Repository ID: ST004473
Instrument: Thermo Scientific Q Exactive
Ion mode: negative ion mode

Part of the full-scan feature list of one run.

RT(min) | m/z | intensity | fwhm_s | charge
17.67 | 272.922 | 1.5e5 | 10 | -
17.67 | 179.976 | 1.3e5 | 20 | -
17.67 | 312.914 | 7.7e4 | 7 | -
17.67 | 494.886 | 6.7e4 | 4 | -
17.67 | 84.991 | 6.0e4 | 13 | -
17.67 | 166.081 | 4.6e4 | 7 | -
17.67 | 546.824 | 4.4e4 | 3 | -
17.68 | 400.868 | 2.2e5 | 8 | -
17.68 | 130.060 | 2.1e5 | 2 | -
17.68 | 96.939 | 1.6e5 | 3 | -
17.68 | 164.978 | 1.3e5 | 13 | -
17.68 | 262.929 | 8.8e4 | 8 | -
17.68 | 254.961 | 7.2e4 | 23 | -
17.68 | 283.023 | 6.5e4 | 8 | -
17.68 | 506.832 | 6.5e4 | 6 | -
17.68 | 412.883 | 6.3e4 | 7 | -
17.68 | 178.896 | 5.9e4 | 15 | -
17.68 | 311.938 | 5.5e4 | 8 | -
17.68 | 474.883 | 5.3e4 | 6 | -
17.68 | 144.111 | 4.9e4 | 5 | -
17.68 | 338.998 | 4.8e4 | 7 | -
17.68 | 138.999 | 4.8e4 | 4 | -
17.68 | 144.975 | 3.8e5 | 17 | -
17.68 | 334.896 | 3.2e5 | 9 | -
17.68 | 286.916 | 2.6e5 | 9 | -
17.68 | 326.909 | 1.2e5 | 8 | -
17.68 | 177.983 | 9.9e4 | 15 | -
17.68 | 80.012 | 9.4e4 | 7 | -
17.68 | 214.939 | 6.9e4 | 29 | -
17.68 | 99.046 | 6.8e4 | 2 | -
17.68 | 367.882 | 6.1e4 | 12 | -
17.68 | 417.322 | 5.6e4 | 7 | -
17.68 | 122.968 | 5.1e4 | 12 | -
17.68 | 202.026 | 4.9e4 | 5 | -
17.68 | 484.850 | 4.8e4 | 10 | -
17.68 | 171.027 | 3.9e4 | 6 | -
17.69 | 294.904 | 4.2e5 | 9 | -
17.69 | 268.924 | 3.6e5 | 9 | -
17.69 | 99.038 | 2.4e5 | 3 | -
17.69 | 306.919 | 2.3e5 | 9 | -
